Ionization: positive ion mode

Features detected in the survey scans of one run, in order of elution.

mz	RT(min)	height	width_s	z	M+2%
100.509	3.59	8.1e0	7	-	-
634.066	3.60	2.6e1	3	-	-
681.074	3.60	2.4e1	2	-	-
608.594	3.60	2.2e1	3	-	-
563.133	3.61	6.2e1	2	-	-
603.124	3.61	3.3e1	3	-	-
1215.194	3.61	2.7e1	3	-	-
614.143	3.61	2.2e1	3	-	-
338.549	3.61	1.9e1	4	-	-
579.118	3.62	4.3e1	5	-	-
694.078	3.62	1.6e1	3	-	-
111.986	3.62	1.1e1	5	-	-
437.170	3.62	9.1e0	7	-	-
130.160	3.63	1.4e1	5	-	-
436.174	3.64	2.8e1	9	-	-
102.094	3.64	1.7e1	6	-	-
110.018	3.66	1.6e1	8	-	-
111.982	3.67	1.5e1	6	-	-
100.505	3.67	8.1e0	3	-	-
112.954	3.68	1.3e1	3	-	-
128.952	3.69	4.6e1	36	-	-
141.960	3.71	4.6e1	7	-	-
141.957	3.74	5.3e1	18	1	-
186.957	3.75	3.1e1	8	-	-
158.003	3.75	1.6e1	4	-	-
156.965	3.75	7.9e0	5	-	-
111.018	3.75	2.9e1	20	-	-
102.092	3.76	2.2e1	6	-	-
596.160	3.77	3.7e1	3	-	-
634.565	3.79	1.6e1	6	-	-
924.132	3.79	1.4e1	5	-	-
611.114	3.79	7.1e0	3	-	-
607.603	3.80	6.1e1	3	-	-
680.064	3.80	5.8e1	4	1	-
1742.450	3.80	3.2e1	3	-	-
675.091	3.80	2.2e1	4	-	-
1217.194	3.80	1.9e1	4	-	-
1797.307	3.80	1.5e1	3	-	-
1214.199	3.81	5.5e1	3	-	-
597.145	3.81	4.4e1	4	-	-
177.055	3.81	1.1e1	4	-	-
339.548	3.81	8.1e0	4	-	-
727.206	3.83	3.7e1	3	-	-
406.166	3.84	3.9e1	10	-	-
634.064	3.86	5.9e1	7	-	-
608.604	3.86	2.4e1	2	-	-
636.065	3.86	1.5e1	4	-	-
1199.205	3.87	2.4e1	2	-	-
338.544	3.87	1.4e1	3	-	-
139.018	3.87	7.1e0	8	-	-
548.138	3.88	2.5e1	3	-	-
618.073	3.89	2.6e1	2	-	-
1129.292	3.89	2.6e1	2	-	-
130.968	3.91	3.6e1	2	-	-
102.012	3.91	7.1e0	6	-	-
524.143	3.92	1.8e1	3	-	-
615.156	3.92	3.1e1	4	-	-
609.139	3.93	5.5e1	2	-	-
664.568	3.93	1.4e1	2	-	-
545.033	3.94	2.0e1	5	-	-
169.980	3.95	1.1e1	3	-	-
182.975	3.96	1.1e1	4	-	-
727.206	3.97	6.3e1	3	1	-
757.202	3.97	2.3e1	5	-	-
158.000	3.97	1.5e1	5	-	-
141.959	3.97	4.9e1	12	-	-
186.957	3.97	2.9e1	7	-	-
640.276	3.97	2.3e1	4	-	-
102.089	3.97	1.7e1	14	-	-
110.018	3.97	1.5e1	2	-	-
145.923	3.98	7.1e0	4	-	-
291.169	3.99	2.0e1	4	-	-
111.980	3.99	1.5e1	4	-	-
112.014	4.01	1.3e1	16	-	-
355.063	4.01	1.2e1	4	-	-
209.154	4.02	3.2e1	3	-	-
111.985	4.02	1.4e1	3	-	-
102.094	4.03	1.9e1	4	-	-
652.803	4.03	3.7e1	2	-	-
115.961	4.03	1.4e1	7	-	-
158.006	4.04	1.2e1	4	-	-
159.964	4.04	9.6e0	4	-	-
592.107	4.05	5.2e1	3	2	-
664.068	4.05	5.1e1	3	-	-
330.551	4.05	2.2e1	3	-	-
619.073	4.06	6.0e1	3	-	-
665.073	4.06	5.0e1	2	-	-
1747.370	4.06	3.8e1	2	-	-
565.371	4.07	1.6e1	5	-	-
958.131	4.08	2.9e1	3	-	-
1296.205	4.08	1.0e1	2	-	-
727.197	4.08	3.6e1	5	-	-
481.976	4.08	2.6e1	3	-	-
434.015	4.09	6.1e1	3	-	-
130.010	4.10	9.1e0	7	-	-
110.017	4.13	1.0e1	7	-	-
141.961	4.14	4.4e1	4	-	-
155.000	4.14	1.6e1	5	-	-
1183.209	4.15	3.6e1	3	-	-
591.604	4.15	2.3e1	2	-	-
618.069	4.16	4.9e1	5	-	-
587.129	4.16	4.3e1	4	-	-
610.263	4.16	2.7e1	3	-	-
331.548	4.16	7.1e0	4	-	-
619.061	4.17	3.8e1	5	-	-
664.068	4.17	3.6e1	4	-	-
564.142	4.18	9.1e0	2	-	-
112.014	4.19	1.6e1	4	-	-
102.088	4.19	1.1e1	4	-	-
169.979	4.19	9.8e0	4	-	-
117.937	4.20	7.1e0	5	-	-
177.053	4.22	1.7e1	5	-	-
157.998	4.23	1.8e1	6	-	-
476.299	4.24	1.1e1	3	-	-
159.965	4.24	7.1e0	2	-	-
593.156	4.25	1.3e1	4	-	-
115.961	4.25	1.1e1	5	-	-
111.981	4.26	1.5e1	5	-	-
145.927	4.26	1.0e1	8	-	-
102.013	4.26	7.1e0	9	-	-
128.951	4.27	4.3e1	8	-	-
617.148	4.28	4.2e1	3	-	-
449.112	4.28	2.2e1	4	-	-
110.017	4.28	1.3e1	10	-	-
646.069	4.28	8.1e0	4	-	-
186.956	4.29	2.9e1	9	-	-
636.240	4.30	2.0e1	2	-	-
536.219	4.30	1.7e1	3	-	-
1837.433	4.30	9.1e0	2	-	-
112.965	4.30	7.1e0	6	-	-
100.503	4.30	8.1e0	3	-	-
279.163	4.31	1.4e1	4	-	-
102.090	4.32	1.6e1	4	-	-
130.000	4.32	7.1e0	4	-	-
112.016	4.33	1.9e1	6	-	-
143.954	4.34	8.1e0	3	-	-
611.164	4.35	1.8e1	7	-	-
115.961	4.35	1.1e1	4	-	-
741.207	4.36	1.5e1	4	-	-
145.931	4.37	1.8e1	6	-	-
171.996	4.37	7.1e0	6	-	-
812.113	4.38	1.8e1	4	-	-
201.007	4.38	7.1e0	4	-	-
406.058	4.39	2.2e1	2	-	-
518.216	4.39	2.1e1	2	-	-
105.036	4.39	2.1e1	2	-	-
117.936	4.39	9.4e0	6	-	-
597.176	4.40	1.9e1	4	-	-
772.196	4.40	1.0e1	4	-	-
626.910	4.41	2.5e1	4	-	-
373.243	4.41	8.1e0	4	-	-
801.174	4.41	2.5e1	4	-	-
177.054	4.41	1.4e1	3	-	-
819.189	4.42	4.8e1	3	-	-
647.155	4.42	4.3e1	3	-	-
1303.256	4.42	3.9e1	2	-	-
841.109	4.42	2.7e1	4	-	-
785.180	4.42	1.8e1	3	-	-
219.099	4.43	3.1e1	3	-	-
611.151	4.47	1.9e1	4	-	-
111.974	4.47	1.2e1	6	-	-
169.973	4.47	8.1e0	3	-	-
579.161	4.48	2.5e1	6	-	-
577.150	4.48	2.0e1	4	-	-
130.967	4.49	5.2e1	38	-	-
593.138	4.49	1.7e1	4	-	-
737.411	4.49	1.7e1	4	-	-
159.961	4.49	9.7e0	3	-	-
612.168	4.49	7.1e0	4	-	-
111.985	4.52	1.8e1	9	-	-
514.904	4.52	1.3e1	2	-	-
102.024	4.52	1.1e1	4	-	-
331.083	4.52	9.1e0	4	-	-
515.224	4.52	8.3e0	3	-	-
653.130	4.52	5.3e1	4	-	-
128.949	4.52	4.6e1	4	-	-
685.142	4.52	3.8e1	4	-	-
593.166	4.53	2.1e1	6	-	-
332.220	4.53	2.0e1	3	-	-
159.969	4.54	1.1e1	5	-	-
100.508	4.55	1.1e1	8	-	-
186.957	4.56	3.6e1	24	-	-
115.967	4.56	1.5e1	3	-	-
165.054	4.56	7.1e0	3	-	-
113.964	4.57	6.0e1	45	-	-
757.187	4.57	4.8e1	3	1	-
110.018	4.57	1.3e1	4	-	-
787.213	4.58	3.3e1	3	1	-
102.014	4.58	7.1e0	4	-	-
158.005	4.59	2.6e1	6	-	-
561.046	4.61	1.0e1	5	-	-
112.014	4.62	2.2e1	12	-	-
163.132	4.63	1.4e1	3	-	-
110.021	4.63	1.1e1	10	-	-
671.154	4.64	2.0e1	3	-	-
154.993	4.64	1.5e1	5	-	-
323.128	4.66	5.8e1	5	-	-
593.147	4.66	5.5e1	5	-	-
100.506	4.66	1.1e1	6	-	-
612.162	4.66	7.1e0	6	-	-
595.158	4.67	5.0e1	7	-	-
111.985	4.67	2.0e1	5	-	-
137.060	4.67	1.5e1	3	-	-
143.042	4.67	8.1e0	4	-	-
114.977	4.68	8.5e0	5	-	-
787.210	4.68	5.0e1	3	-	-
145.932	4.68	1.3e1	4	-	-
158.000	4.70	1.7e1	9	-	-
142.960	4.71	7.1e0	6	-	-
451.109	4.73	5.3e1	3	-	-
156.965	4.73	1.4e1	3	-	-
447.092	4.74	9.1e0	3	-	-
111.982	4.78	2.0e1	13	-	-
115.965	4.79	1.9e1	5	-	-
110.016	4.79	1.9e1	8	-	-
117.954	4.80	1.2e1	2	-	-
113.962	4.81	5.6e1	5	-	-
128.953	4.81	5.2e1	33	-	-
171.994	4.81	1.2e1	4	-	-
112.955	4.83	1.2e1	4	-	-
429.065	4.84	1.6e1	3	-	-
800.204	4.85	2.3e1	6	-	-
813.158	4.85	1.7e1	4	-	-
900.124	4.85	1.2e1	4	-	-
816.174	4.85	1.0e1	5	-	-
177.053	4.85	6.2e1	5	-	-
763.181	4.85	1.7e1	2	-	-
817.216	4.85	1.3e1	4	-	-
811.112	4.85	1.1e1	2	-	-
793.193	4.86	4.1e1	5	-	-
815.203	4.86	3.3e1	3	1	-
678.081	4.86	2.5e1	4	-	-
211.133	4.86	1.7e1	3	-	-
479.095	4.86	1.2e1	4	-	-
822.139	4.86	1.0e1	3	-	-
1595.320	4.87	3.5e1	3	-	-
827.131	4.88	2.7e1	4	-	-
648.073	4.88	2.5e1	4	-	-
798.159	4.88	2.1e1	3	-	-
169.973	4.89	1.5e1	6	-	-
186.956	4.90	3.0e1	8	-	-
625.176	4.90	2.0e1	6	-	-
114.974	4.90	1.5e1	3	-	-
100.506	4.90	1.0e1	3	-	-
141.959	4.91	6.0e1	29	-	-
145.924	4.91	1.4e1	3	-	-
128.949	4.92	4.9e1	5	-	-
156.966	4.92	7.9e0	5	-	-
113.965	4.94	6.3e1	8	-	-
463.121	4.94	1.4e1	5	-	-
207.065	4.95	3.3e1	3	-	-
182.191	4.97	5.1e1	3	-	-
100.508	4.99	1.3e1	5	-	-
801.229	5.00	1.8e1	5	-	-
128.951	5.01	5.6e1	22	-	-
111.983	5.01	2.2e1	8	-	-
155.002	5.01	1.7e1	4	-	-
569.315	5.02	3.6e1	3	-	-
102.091	5.02	2.2e1	8	-	-
110.016	5.03	1.9e1	4	-	-
114.967	5.04	9.9e0	10	-	-
701.162	5.05	2.7e1	4	-	-
493.133	5.05	1.7e1	4	-	-
114.973	5.09	1.3e1	3	-	-
171.990	5.10	1.3e1	12	-	-
158.004	5.12	1.9e1	6	-	-
115.965	5.13	1.7e1	8	-	-
112.960	5.13	1.5e1	7	-	-
100.508	5.13	1.2e1	6	-	-
393.200	5.14	1.6e1	4	1	-
801.220	5.15	5.6e1	4	1	-
185.990	5.16	9.1e0	7	-	-
117.934	5.16	7.2e0	6	-	-
655.187	5.18	1.6e1	7	-	-
110.020	5.18	1.5e1	3	-	-
112.016	5.19	1.8e1	5	-	-
208.950	5.19	7.1e0	6	-	-
139.024	5.20	1.0e1	3	-	-
102.088	5.21	1.8e1	7	-	-
159.961	5.22	9.6e0	5	-	-
186.957	5.23	3.4e1	7	-	-
111.982	5.23	1.7e1	9	-	-
105.033	5.24	1.7e1	3	-	-
158.004	5.25	1.7e1	2	-	-
145.926	5.25	1.5e1	4	-	-
130.007	5.26	1.1e1	6	-	-
541.114	5.28	1.2e1	3	-	-
592.047	5.29	6.2e1	4	-	-
1531.301	5.29	4.7e1	3	-	-
525.118	5.29	4.2e1	4	-	-
757.180	5.29	3.6e1	4	-	-
636.043	5.29	1.5e1	3	-	-
115.968	5.29	1.4e1	4	-	-
112.961	5.29	1.0e1	5	-	-
1040.184	5.30	3.4e1	3	-	-
633.082	5.31	2.7e1	4	-	-
829.179	5.32	5.5e1	5	1	-
301.073	5.32	3.9e1	2	-	-
171.994	5.32	1.0e1	6	-	-
211.087	5.33	7.1e0	2	-	-
186.962	5.34	3.2e1	3	-	-
154.989	5.35	1.8e1	6	-	-
771.199	5.36	1.0e1	4	-	-
112.015	5.37	2.0e1	10	-	-
158.004	5.39	1.5e1	7	-	-
114.978	5.40	1.1e1	5	-	-
835.243	5.41	1.5e1	3	-	-
159.962	5.41	1.4e1	9	-	-
169.978	5.42	1.7e1	4	-	-
156.965	5.42	9.1e0	2	-	-
149.027	5.43	9.1e0	4	-	-
102.092	5.44	1.8e1	11	-	-
130.967	5.45	6.4e1	54	-	-
660.188	5.46	2.7e1	3	-	-
154.994	5.51	1.8e1	5	-	-
771.204	5.51	4.6e1	4	-	-
772.218	5.51	2.5e1	3	-	-
100.509	5.51	1.3e1	13	-	-
745.202	5.52	4.4e1	5	-	-
754.249	5.53	5.6e1	3	-	-
516.165	5.53	2.3e1	2	-	-
714.201	5.53	2.2e1	4	-	-
177.051	5.54	1.0e1	6	-	-
169.980	5.55	1.6e1	5	-	-
715.191	5.56	3.4e1	4	-	-
171.995	5.56	1.1e1	12	-	-
111.521	5.57	8.1e0	3	-	-
114.969	5.58	1.4e1	6	-	-
110.019	5.59	1.9e1	15	-	-
186.957	5.62	3.9e1	11	-	-
128.951	5.62	5.5e1	16	-	-
115.966	5.62	2.4e1	4	-	-
111.982	5.62	2.3e1	12	-	-
491.107	5.62	1.1e1	4	-	-
241.883	5.64	1.6e1	6	-	-
114.966	5.64	1.2e1	4	-	-
111.522	5.64	1.0e1	3	-	-
130.967	5.66	6.0e1	20	-	-
102.090	5.66	1.6e1	11	-	-
102.014	5.66	9.1e0	6	-	-
139.991	5.66	9.1e0	8	-	-
112.013	5.67	1.9e1	4	-	-
139.984	5.67	1.1e1	7	-	-
154.991	5.68	2.3e1	9	-	-
114.976	5.68	7.7e0	3	-	-
169.973	5.69	1.6e1	2	-	-
130.010	5.70	1.0e1	7	-	-
741.200	5.71	4.0e1	2	-	-
110.017	5.71	2.1e1	10	-	-
185.986	5.71	7.1e0	5	-	-
579.131	5.72	3.9e1	3	-	-
186.955	5.72	3.4e1	8	-	-
149.959	5.73	8.1e0	5	-	-
110.016	5.74	2.1e1	6	-	-
100.506	5.74	1.4e1	8	-	-
145.925	5.76	1.2e1	5	-	-
241.883	5.76	9.7e0	4	-	-
213.150	5.77	3.9e1	4	-	-
169.978	5.77	1.3e1	5	-	-
128.951	5.78	5.0e1	6	-	-
182.978	5.78	1.4e1	6	-	-
580.125	5.78	1.1e1	4	-	-
111.520	5.78	7.1e0	7	-	-
145.932	5.80	1.3e1	7	-	-
331.078	5.81	2.1e1	4	-	-
159.967	5.81	1.4e1	4	-	-
159.964	5.82	1.4e1	7	-	-
115.964	5.84	1.9e1	6	-	-
114.971	5.86	1.3e1	8	-	-
156.966	5.86	1.1e1	3	-	-
112.964	5.88	1.5e1	3	-	-
171.150	5.88	7.1e0	5	-	-
112.016	5.89	2.6e1	20	-	-
102.011	5.90	9.1e0	3	-	-
182.986	5.90	9.1e0	5	-	-
140.988	5.91	7.9e0	4	-	-
154.996	5.92	1.7e1	7	-	-
115.969	5.94	2.5e1	6	-	-
141.963	5.94	5.9e1	3	-	-
112.955	5.95	1.5e1	7	-	-
100.507	5.95	1.4e1	9	-	-
117.930	5.95	7.1e0	6	-	-
1429.358	5.97	8.1e0	4	-	-
110.017	5.98	2.2e1	13	-	-
746.194	5.98	1.3e1	3	-	-
171.989	5.99	1.6e1	4	-	-
741.214	5.99	8.1e0	4	-	-
158.005	6.00	1.8e1	5	-	-
111.985	6.01	2.7e1	7	-	-
130.009	6.01	9.1e0	3	-	-
128.954	6.03	5.6e1	17	-	-
111.518	6.03	1.0e1	7	-	-
139.021	6.03	9.1e0	6	-	-
115.965	6.04	1.7e1	4	-	-
699.184	6.05	5.8e1	3	-	-
775.207	6.05	2.2e1	5	-	-
169.975	6.06	1.9e1	3	-	-
776.196	6.06	1.5e1	4	-	-
143.963	6.06	8.3e0	3	-	-
660.207	6.07	2.3e1	3	-	-
